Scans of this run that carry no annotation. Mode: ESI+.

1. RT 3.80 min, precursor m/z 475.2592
**abundant, over 50%** 249.121
**less abundant, 15 to 50%** 267.131
**low abundance, up to 15%** 250.123

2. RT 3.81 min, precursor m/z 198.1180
**abundant, over 50%** 139.075
**less abundant, 15 to 50%** 70.065 91.054 93.069 98.060 146.963 153.955 154.073 156.100 169.133
**low abundance, up to 15%** 55.934 90.949 95.085 108.957 111.079 124.111 125.960 128.952 135.090 138.093 140.078 176.971

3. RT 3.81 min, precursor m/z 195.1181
**abundant, over 50%** 135.092 147.092
**less abundant, 15 to 50%** 121.065 136.099
**low abundance, up to 15%** 70.065 72.081 91.054 94.065 98.060 103.053 123.092 124.112 139.076 148.096 149.107 154.074 156.103 164.096 165.103 169.133 177.103

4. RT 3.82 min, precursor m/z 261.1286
**abundant, over 50%** 107.049 136.076
**less abundant, 15 to 50%** 70.065 98.060 154.072 155.081
**low abundance, up to 15%** 77.039 91.054 108.052 113.071 119.049 137.078 233.128

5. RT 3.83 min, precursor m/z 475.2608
**abundant, over 50%** 249.121
**less abundant, 15 to 50%** 267.132
**low abundance, up to 15%** 250.125 290.145

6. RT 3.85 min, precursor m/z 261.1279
**abundant, over 50%** 107.049 136.075
**less abundant, 15 to 50%** 70.065 98.060 154.074 155.081
**low abundance, up to 15%** 91.053 108.053 113.071 119.049 137.079 233.131

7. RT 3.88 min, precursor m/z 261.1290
**abundant, over 50%** 107.049 136.076
**less abundant, 15 to 50%** 70.065 98.060 154.073 155.081
**low abundance, up to 15%** 91.054 108.053 113.071 119.049 137.079 147.044 233.127

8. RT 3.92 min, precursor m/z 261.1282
**abundant, over 50%** 107.049 136.076
**less abundant, 15 to 50%** 70.065 98.060 154.073 155.082
**low abundance, up to 15%** 91.055 108.053 113.071 119.049 137.080 147.042 233.128

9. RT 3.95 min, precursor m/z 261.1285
**abundant, over 50%** 107.049 136.076
**less abundant, 15 to 50%** 70.065 98.060 154.073 155.081
**low abundance, up to 15%** 91.054 108.053 113.071 119.049 137.080 147.043 233.129

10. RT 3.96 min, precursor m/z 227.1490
**abundant, over 50%** 86.060
**less abundant, 15 to 50%** 68.049 86.096 114.055 114.092 199.144
**low abundance, up to 15%** 58.065 72.045 80.049 87.064 136.112 153.138 170.068

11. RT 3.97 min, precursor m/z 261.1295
**abundant, over 50%** 107.049 136.076
**less abundant, 15 to 50%** 70.065 98.060 154.073 155.082
**low abundance, up to 15%** 91.055 108.052 113.071 119.049 137.080 147.044 153.067 233.129

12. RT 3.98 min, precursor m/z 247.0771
**abundant, over 50%** 112.039 229.061
**less abundant, 15 to 50%** 106.028
**low abundance, up to 15%** 70.066 78.033 85.038 91.054 94.028 94.064 108.045 113.035 120.081 124.044 140.033 146.058 154.075 155.046 173.072 194.984 201.065 230.065 245.133

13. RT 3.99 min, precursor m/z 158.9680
**abundant, over 50%** 90.947 97.008 108.959 125.004 131.118 146.961
**less abundant, 15 to 50%** 55.934 71.929 72.937 106.994 125.962 126.964 126.970 128.951 130.065 153.955
**low abundance, up to 15%** 88.077 107.952 113.963 123.944 131.973 143.071

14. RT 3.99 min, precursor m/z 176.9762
**abundant, over 50%** 91.054
**less abundant, 15 to 50%** 91.061 108.960 110.051 115.054 117.057 118.065 121.065 125.002 129.071 130.067 132.043 132.087 134.073 146.963 160.076
**low abundance, up to 15%** 67.042 99.011 106.068 116.048 126.070 135.108

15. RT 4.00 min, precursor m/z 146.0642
**abundant, over 50%** 91.054 118.065
**less abundant, 15 to 50%** 117.057
**low abundance, up to 15%** 89.041 90.046 92.058 119.069 128.052

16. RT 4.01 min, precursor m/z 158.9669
**abundant, over 50%** 97.007 108.958 125.003 131.117
**less abundant, 15 to 50%** 55.934 72.937 88.075 90.947 106.992 125.960 126.970 130.064 146.960 153.955
**low abundance, up to 15%** 98.059 105.938 107.951 117.057 123.945 131.060 131.975 135.947

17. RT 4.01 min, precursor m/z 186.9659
**abundant, over 50%** 108.958
**less abundant, 15 to 50%** 72.939 90.948 114.092 118.942 123.944 125.959 131.973 136.956 146.961 148.959 153.959 154.963 162.055 170.063 173.094 181.950
**low abundance, up to 15%** 86.096 111.047 135.944 158.984 160.078

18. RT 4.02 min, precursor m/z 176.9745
**abundant, over 50%** 91.054 118.065
**less abundant, 15 to 50%** 54.037 79.055 81.045 97.008 103.055 106.065 108.079 108.960 120.044 121.063 127.052 130.070 132.043 132.080 134.063 135.097 146.959 151.093 153.945 160.074

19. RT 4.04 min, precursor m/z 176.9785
**abundant, over 50%** 91.054 97.007
**less abundant, 15 to 50%** 95.053 104.050 105.036 105.055 106.993 108.069 108.958 111.050 117.057 118.064 121.066 125.001 132.037 134.058 136.076 146.961 148.082 151.043 153.953 160.080

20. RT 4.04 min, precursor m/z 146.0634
**abundant, over 50%** 91.054 118.065
**less abundant, 15 to 50%** 117.057
**low abundance, up to 15%** 89.037 90.046 92.057 119.069 146.059

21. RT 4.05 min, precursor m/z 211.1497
**abundant, over 50%** 70.064 86.096 183.149
**less abundant, 15 to 50%** 98.060 114.092 138.127 154.073 155.155
**low abundance, up to 15%** 72.047 87.098 91.055 98.048 110.059 121.076 131.049 153.067 166.072 166.122 168.069 193.076 194.047 194.117

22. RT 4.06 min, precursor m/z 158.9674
**abundant, over 50%** 97.008 108.958
**less abundant, 15 to 50%** 55.934 72.938 90.948 106.991 125.003 125.961 126.969 131.117 146.961 153.955
**low abundance, up to 15%** 86.096 88.076 89.040 89.939 98.061 123.944 128.949 131.974 148.975 149.988

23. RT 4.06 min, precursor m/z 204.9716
**abundant, over 50%** 130.066 135.094
**less abundant, 15 to 50%** 45.033 58.064 90.945 90.952 91.054 98.855 112.079 120.079 121.070 122.086 128.067 135.107 145.075 145.103 155.977 157.051 160.077 161.090 184.976 185.118

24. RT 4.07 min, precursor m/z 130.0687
**abundant, over 50%** 97.007
**less abundant, 15 to 50%** 45.035 53.038 55.934 56.049 84.082 88.077 95.050 103.055
**low abundance, up to 15%** 51.022 69.070 82.068 84.910 93.986 102.046 105.044 108.959 112.074 123.954 125.961 126.969 128.072

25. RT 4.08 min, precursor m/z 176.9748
**abundant, over 50%** 91.054 97.008 118.064 132.081
**less abundant, 15 to 50%** 53.039 81.034 93.069 105.071 108.957 117.055 120.059 121.947 123.943 125.003 130.065 131.977 132.041 136.078 150.060 153.968 174.989 175.084

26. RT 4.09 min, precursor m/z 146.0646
**abundant, over 50%** 91.054 118.065
**less abundant, 15 to 50%** 117.057
**low abundance, up to 15%** 89.038 90.047 92.058 108.960 119.068 119.075

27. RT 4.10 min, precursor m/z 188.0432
**abundant, over 50%** 108.958 156.010 174.021
**less abundant, 15 to 50%** 55.934 72.938 90.949 111.983 118.944 123.944 125.962 129.995 136.954 141.116 153.955 154.963 162.055 181.952
**low abundance, up to 15%** 71.053 111.992 141.086 146.957 181.963

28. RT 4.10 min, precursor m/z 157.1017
**abundant, over 50%** 90.949 97.007 108.958
**less abundant, 15 to 50%** 55.936 70.065 72.938 82.065 89.941 125.003 125.962 126.969 127.089 130.067 131.118 146.961 153.957 155.080
**low abundance, up to 15%** 78.997 86.097 88.076 106.992 131.975

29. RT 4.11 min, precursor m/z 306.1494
**abundant, over 50%** 102.971 107.086 119.091 121.101 129.072 130.963 146.973 149.135 163.036 180.020 195.045 245.132 246.001 263.991 269.131 289.129
**less abundant, 15 to 50%** 124.123 126.971 151.084 191.081 204.043 246.075

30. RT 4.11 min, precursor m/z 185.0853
**abundant, over 50%** 90.948 108.958 131.974
**less abundant, 15 to 50%** 55.934 56.942 72.936 95.084 111.043 113.060 113.963 125.023 125.058 125.961 126.968 136.954 146.965 154.964 156.012 159.969 167.022 174.025 181.951

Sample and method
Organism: Salinispora arenicola
MS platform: QToF Bruker Impact 2
Sample: medium: A1 solid agar medium; setting: solid culture; time: 14 days; material: culture extract; extract: ethyl acetate; strain: SH-78
Dataset: Salinispora Arenicola Culture Solide 14 jours Acetate
